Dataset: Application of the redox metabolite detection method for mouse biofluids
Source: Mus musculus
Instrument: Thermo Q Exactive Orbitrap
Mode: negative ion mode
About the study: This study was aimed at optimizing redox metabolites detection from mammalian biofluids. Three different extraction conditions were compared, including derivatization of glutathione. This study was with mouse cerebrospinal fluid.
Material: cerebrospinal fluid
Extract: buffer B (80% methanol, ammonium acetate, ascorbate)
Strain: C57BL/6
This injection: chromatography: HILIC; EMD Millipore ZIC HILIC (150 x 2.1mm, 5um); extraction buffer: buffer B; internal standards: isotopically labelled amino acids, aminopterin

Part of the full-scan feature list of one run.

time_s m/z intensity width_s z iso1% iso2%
596 135.971 4.5e5 24 - - -
596 76.970 2.5e5 13 - - -
596 171.006 1.3e5 16 - - -
597 143.108 6.3e5 10 - - -
597 129.092 1.5e5 50 - - -
601 115.076 3.7e5 14 - - -
603 147.030 5.4e5 18 - - -
603 117.019 2.6e5 72 - - -
603 191.020 2.6e5 34 1 9 -
603 239.115 2.2e5 15 1 9 -
605 164.057 1.6e6 21 1 6 -
605 186.038 1.7e5 23 - - -
612 172.958 5.8e5 76 - - -
612 129.019 2.5e5 55 - - -
612 154.947 1.8e5 78 - - -
614 156.943 1.8e5 82 - - -
616 228.932 1.8e5 63 - - -
616 188.939 1.7e5 73 - - -
616 222.915 1.5e5 44 - - -
619 94.981 2.6e6 11 - - -
619 90.971 2.1e5 99 - - -
623 89.024 4.5e5 9 - - -
623 103.004 2.9e5 9 - - -
625 247.031 2.2e5 14 - - -
627 80.965 1.4e5 11 - - -
630 143.108 6.6e5 31 - - -
630 76.970 2.6e5 44 - - -
630 147.030 2.0e5 61 - - -
632 94.981 2.7e6 20 - - -
632 105.019 1.9e6 31 1 4 1
632 110.025 2.8e5 33 - - -
634 133.014 5.2e5 7 - - -
634 198.986 3.7e5 22 - - -
640 133.014 7.8e5 11 1 5 -
640 89.024 4.5e5 15 - - -
643 75.009 4.7e5 18 - - -
647 94.981 2.6e6 33 - - -
647 143.108 6.6e5 20 - - -
647 96.970 2.2e5 61 - - -
649 179.056 6.9e5 22 1 9 -
649 115.076 4.1e5 96 - - -
649 393.012 3.9e5 11 1 15 -
649 135.971 3.3e5 15 - - -
649 310.988 1.5e5 19 1 7 -
651 135.030 1.4e7 20 - - -
651 157.012 3.2e5 31 - - -
651 137.034 1.4e5 18 - - -
654 207.015 2.8e6 18 1 7 -
654 437.019 4.6e5 14 1 11 4
654 422.026 4.4e5 12 - - -
654 459.001 3.0e5 14 1 15 6
654 480.983 1.6e5 18 1 20 -
655 423.023 1.7e6 13 1 15 4
656 136.033 6.8e5 18 - - -
656 228.997 5.6e5 31 1 9 -
658 206.989 1.3e5 39 - - -
660 176.020 6.5e5 15 1 6 -
660 104.035 5.4e5 15 1 4 -
660 117.019 2.4e5 101 - - -
660 198.002 1.4e5 13 - - -
667 95.980 1.4e5 227 - - -
669 91.022 9.0e5 7 - - -
671 89.024 3.9e5 7 - - -
671 118.999 2.0e5 7 - - -
673 110.025 2.6e5 20 - - -
678 89.024 4.0e5 11 - - -
678 80.965 1.5e5 57 - - -
680 172.958 5.9e5 35 - - -
680 118.999 4.9e5 13 - - -
680 135.971 3.7e5 42 - - -
680 154.947 1.8e5 31 - - -
680 311.169 1.4e5 41 1 16 -
684 143.108 6.3e5 31 - - -
684 90.971 2.2e5 44 - - -
691 89.024 4.6e5 15 1 4 -
691 110.025 2.4e5 20 - - -
691 80.965 1.6e5 103 - - -
695 88.988 5.5e5 7 1 5 -
700 88.988 9.7e5 11 1 3 -
700 288.950 4.8e5 15 - - -
700 210.972 2.9e5 18 - - -
702 138.971 2.5e5 9 - - -
702 110.025 2.4e5 24 - - -
704 135.030 4.0e5 26 - - -
704 89.024 3.9e5 9 - - -
704 96.960 3.2e5 9 - - -
704 105.019 1.3e5 31 - - -
708 308.073 1.4e5 10 - - -
710 617.155 2.0e5 12 1 17 11
711 138.971 4.6e5 9 - - -
713 91.022 1.0e6 37 - - -
713 118.942 4.1e5 18 - - -
713 129.019 1.9e5 297 - - -
713 158.935 1.8e5 20 - - -
713 216.910 1.5e5 13 - - -
715 76.970 2.3e5 18 - - -
722 89.024 3.9e5 7 - - -
726 143.108 6.6e5 46 - - -
726 191.020 3.3e5 33 1 8 -
726 90.971 2.1e5 22 - - -
728 110.025 2.3e5 20 - - -
730 91.022 9.6e5 20 - - -
732 115.076 3.6e5 35 - - -
739 89.024 3.5e5 11 - - -
746 135.030 3.9e5 57 - - -
748 89.024 3.7e5 11 - - -
750 110.025 2.4e5 11 - - -
752 90.971 2.5e5 46 - - -
754 94.981 2.1e6 83 - - -
759 143.108 6.6e5 22 - - -
759 89.024 3.5e5 7 - - -
763 110.025 2.2e5 20 - - -
763 93.035 1.7e5 171 - - -
765 147.030 1.7e5 179 - - -
772 143.108 6.5e5 9 - - -
776 91.022 9.8e5 15 - - -
776 110.025 2.4e5 24 - - -
778 122.968 1.5e5 85 - - -
783 143.108 6.1e5 15 - - -
785 87.045 1.5e5 55 - - -
787 89.024 3.5e5 13 - - -
789 121.030 3.1e5 83 - - -
794 91.022 1.1e6 11 - - -
798 143.108 5.9e5 11 - - -
807 91.022 1.0e6 22 - - -
807 90.971 2.3e5 39 - - -
818 143.108 6.2e5 15 - - -
818 135.030 3.1e5 48 - - -
820 110.025 2.5e5 46 - - -
820 140.978 1.4e5 116 - - -
822 76.970 1.9e5 24 - - -
824 117.019 2.1e5 103 - - -
827 91.022 9.8e5 21 - - -
827 122.968 1.6e5 44 - - -
829 89.024 3.5e5 13 - - -
833 94.981 2.0e6 10 - - -
833 143.108 6.2e5 9 - - -
835 156.943 2.5e5 475 - - -
835 90.971 2.2e5 9 - - -
840 76.970 1.8e5 7 - - -
841 90.971 2.4e5 14 - - -
846 135.030 4.7e5 9 - - -
846 145.098 2.7e5 24 - - -
846 110.025 2.3e5 5 - - -
847 89.024 3.9e5 17 1 3 -
849 100.986 2.4e5 136 - - -
850 91.022 9.8e5 15 - - -
850 115.076 4.1e5 38 - - -
856 90.971 2.2e5 14 - - -
861 89.024 4.3e5 15 - - -
861 135.030 3.8e5 23 1 4 -
861 80.965 1.5e5 87 - - -
862 143.108 6.6e5 9 - - -
868 91.022 1.1e6 41 - - -
868 115.076 3.9e5 15 - - -
873 90.971 2.1e5 8 - - -
874 222.915 2.2e5 429 - - -
877 89.024 3.4e5 8 - - -
879 143.108 6.2e5 24 - - -
879 115.076 4.0e5 20 - - -
884 90.971 2.4e5 17 - - -
888 183.113 3.4e5 26 - - -
890 173.104 2.9e5 24 - - -
891 110.025 2.5e5 20 - - -
899 143.108 6.5e5 9 - - -
899 90.971 2.1e5 14 - - -
902 94.981 1.7e6 6 - - -
905 91.022 1.0e6 12 - - -
906 89.024 3.5e5 11 1 5 -
906 76.970 1.9e5 244 - - -
909 94.981 1.9e6 44 - - -
909 90.971 2.5e5 12 - - -
909 110.025 2.3e5 8 - - -
909 93.035 1.7e5 140 - - -
914 91.022 9.6e5 5 - - -
920 89.024 3.5e5 18 - - -
920 140.978 1.4e5 104 - - -
921 115.076 3.9e5 32 - - -
926 90.971 2.3e5 11 - - -
928 279.053 1.8e5 3 - - -
929 394.965 2.7e6 3 - - -
929 153.997 2.9e5 6 - - -
933 91.022 1.0e6 18 - - -
935 279.053 2.6e5 3 1 8 -
936 143.108 5.8e5 9 - - -
942 135.971 3.7e5 9 - - -
942 279.053 2.5e5 3 - - -
947 94.993 2.1e5 104 - - -
950 89.024 3.8e5 8 - - -
951 279.053 1.9e5 3 1 11 -
953 117.019 2.2e5 60 - - -
953 105.019 1.5e5 243 - - -
956 100.986 2.2e5 36 - - -
962 89.024 3.3e5 8 - - -
962 94.993 2.1e5 12 - - -
965 94.981 1.8e6 47 - - -
965 135.030 1.2e6 6 1 4 -
965 279.053 7.7e5 3 - - -
965 278.057 1.9e5 4 - - -
965 249.042 1.5e5 3 - - -
968 143.108 6.2e5 15 - - -
969 91.022 1.0e6 15 - - -
969 110.025 2.5e5 33 - - -
969 94.993 2.5e5 11 - - -
969 90.971 2.1e5 9 - - -
971 115.076 4.1e5 36 - - -
973 279.053 4.2e5 3 - - -
976 91.022 9.9e5 5 - - -
977 89.024 3.5e5 9 - - -
977 80.965 1.5e5 125 - - -
977 105.019 1.4e5 57 - - -
980 279.053 1.4e5 3 - - -
982 394.965 8.8e5 3 1 13 7
989 94.993 2.7e5 18 - - -
992 89.024 3.5e5 6 - - -
992 110.025 2.3e5 12 - - -
994 100.986 2.0e5 83 - - -
997 143.108 6.1e5 8 - - -
1000 394.965 2.7e5 3 1 20 9
1000 90.971 2.0e5 15 - - -
1000 279.053 1.3e5 3 - - -
1003 89.024 3.4e5 11 - - -
1003 110.025 2.2e5 8 - - -
1003 117.019 2.1e5 173 - - -
1004 143.108 6.2e5 8 - - -
1007 94.993 2.9e5 20 - - -
1010 89.024 3.6e5 6 - - -
1012 90.971 2.1e5 11 - - -
1013 143.108 6.1e5 15 - - -
1013 115.076 4.0e5 29 - - -
1013 110.025 2.2e5 14 - - -
1019 89.024 3.5e5 9 - - -
1024 91.022 1.0e6 9 - - -
1024 143.108 5.9e5 6 - - -
1025 129.092 1.7e5 445 - - -
1025 80.965 1.4e5 216 - - -
1027 94.981 1.7e6 18 - - -
1028 89.024 3.4e5 12 - - -
1030 94.993 3.3e5 14 - - -
1031 394.965 3.4e5 4 1 16 6
1031 90.971 2.4e5 48 - - -
1033 135.030 8.9e5 8 - - -
1033 135.971 3.1e5 54 - - -
1036 91.022 1.0e6 8 1 3 -
1037 115.076 3.8e5 24 - - -
1037 101.061 1.9e5 290 - - -
1039 94.993 3.3e5 8 - - -
1046 143.108 6.1e5 20 - - -
1046 94.993 3.3e5 6 - - -
1048 94.981 1.7e6 53 - - -
1049 89.024 3.4e5 14 - - -
1052 94.993 3.4e5 9 - - -
1055 394.965 6.6e5 3 1 16 9
1059 91.022 9.1e5 8 - - -
1059 143.108 5.6e5 6 - - -
1062 135.971 3.2e5 27 - - -
1065 89.024 3.1e5 6 1 5 -
1066 143.108 5.7e5 6 - - -
1066 94.993 3.6e5 9 - - -
1068 154.960 1.3e5 208 - - -
1069 89.024 3.6e5 12 - - -
1069 250.948 2.3e5 199 - - -
1069 328.925 2.0e5 240 1 18 -
1071 91.022 1.0e6 17 - - -
1071 115.076 3.9e5 36 - - -
1074 94.993 3.7e5 20 - - -
1078 175.025 1.1e6 6 1 6 -
1083 89.024 3.3e5 6 - - -
1084 143.108 5.7e5 8 - - -
1084 110.025 2.4e5 115 1 6 -
1089 172.970 1.7e5 204 - - -
1090 91.022 9.8e5 8 - - -
1093 135.030 1.6e6 6 1 4 -
1093 175.025 1.0e6 6 - - -
1093 394.965 1.4e5 5 - - -
1096 94.993 3.8e5 9 - - -
1098 94.981 1.6e6 24 - - -
1098 91.022 9.6e5 26 - - -
1098 100.986 2.2e5 41 - - -
1098 76.970 1.5e5 146 - - -
1102 129.092 1.5e5 41 1 8 -
1104 94.993 3.7e5 9 - - -
1111 89.024 3.1e5 6 - - -
1113 143.108 5.6e5 12 - - -
1114 135.971 1.8e5 47 - - -
1117 94.993 4.1e5 15 - - -
1125 143.108 5.7e5 20 - - -
1126 94.981 1.5e6 21 - - -
1126 254.919 1.7e5 190 - - -
1138 91.022 9.8e5 30 - - -
1138 94.993 4.2e5 9 - - -
1140 122.968 2.1e5 65 - - -
1141 100.986 3.9e5 39 - - -
1143 143.108 5.5e5 9 - - -
1144 140.978 2.7e5 32 - - -
1149 94.981 1.5e6 9 - - -
1157 144.975 1.9e5 9 - - -
1158 100.986 2.5e6 11 - - -
1161 394.965 1.6e5 3 - - -
1161 94.981 1.5e6 9 - - -
1161 89.024 3.6e5 12 - - -
1161 115.076 3.6e5 45 - - -
1163 87.045 1.7e5 449 - - -
1164 143.108 5.9e5 42 - - -
1164 110.025 2.3e5 109 - - -
1164 93.035 1.8e5 94 - - -
1166 100.986 3.7e6 8 - - -
1167 394.965 1.4e5 3 - - -
1170 506.832 6.6e5 50 1 8 -
1175 685.778 3.7e5 45 - - -
1175 771.748 3.3e5 44 - - -
1175 838.062 1.7e5 38 - - -
1176 394.965 4.5e5 3 1 13 -
1176 100.986 4.7e6 11 - - -
1176 824.729 8.3e5 45 - - -
1176 546.824 5.0e5 52 - - -
1176 877.712 2.5e5 42 - - -
1178 94.981 1.5e6 12 - - -
1178 184.968 1.2e6 38 1 3 -
1178 312.914 8.6e5 41 1 4 -
1178 144.975 4.3e5 38 - - -
1178 860.052 1.8e5 36 - - -
1178 895.373 1.3e5 39 - - -
1179 122.968 3.8e6 36 1 1 1
1179 930.693 5.6e5 44 - - -
1179 665.780 3.7e5 45 - - -
1179 873.383 1.7e5 39 - - -
1179 802.739 1.6e5 41 - - -
1179 789.408 1.5e5 38 - - -
1180 400.868 2.8e6 48 - - -
1180 612.799 9.4e5 49 1 10 -
1181 228.932 4.9e6 35 1 3 2
1181 162.960 3.9e6 36 1 1 1
1181 188.939 3.9e6 35 - - -
1181 140.978 3.1e6 35 - - -
1181 334.896 2.4e6 43 - - -
1181 206.950 2.3e6 35 1 3 -
1181 294.904 2.0e6 37 - - -
1181 347.886 1.1e6 50 - - -
1181 440.861 1.1e6 50 1 6 -
1181 166.957 5.8e5 36 - - -
1181 268.924 5.7e5 41 - - -
1181 559.815 3.3e5 44 - - -
1181 844.727 2.6e5 42 - - -
1182 96.988 2.5e5 39 - - -
1184 367.882 1.0e6 51 - - -
1184 632.795 3.8e5 46 1 11 -
1185 754.087 1.5e5 36 - - -
1185 401.871 1.5e5 47 - - -
1185 950.692 1.4e5 41 - - -
1187 94.981 1.5e6 14 - - -
1187 791.744 2.9e5 42 - - -
1188 908.706 1.8e5 41 - - -
1190 718.764 5.8e5 47 - - -
1190 738.760 3.6e5 44 - - -
1190 897.708 2.3e5 44 - - -
1199 175.025 1.4e6 6 - - -
1199 135.030 5.6e5 32 - - -
1199 394.966 4.7e5 3 - - -
1205 91.022 1.0e6 18 - - -
1206 408.855 1.4e5 12 - - -
1206 94.981 1.4e6 15 - - -
1209 456.835 1.5e5 14 - - -
1211 416.842 2.3e5 15 - - -
1211 350.870 2.2e5 16 - - -
1212 310.878 2.4e5 23 1 5 -
1212 116.960 2.2e5 11 - - -
1214 94.993 3.8e5 21 - - -
1214 244.906 3.6e5 33 1 4 8
1215 89.024 3.3e5 14 - - -
1218 94.981 1.4e6 8 - - -
1220 394.965 1.4e5 3 1 14 11
1221 91.022 9.9e5 8 - - -
1221 143.108 5.6e5 26 - - -
1223 116.960 4.1e5 11 - - -
1223 94.993 4.0e5 9 - - -
1226 326.852 1.5e5 36 - - -
1230 260.880 2.1e5 35 - - -
1235 116.960 5.1e5 24 - - -
1237 94.981 1.4e6 23 - - -
1237 94.993 4.2e5 11 - - -
1237 220.887 3.1e5 30 - - -
1244 394.966 3.0e5 3 1 12 -
1246 94.993 4.5e5 9 - - -
1247 89.024 3.1e5 6 - - -
1249 94.981 1.3e6 6 - - -
1252 89.024 2.9e5 8 - - -
1253 94.993 4.0e5 9 - - -
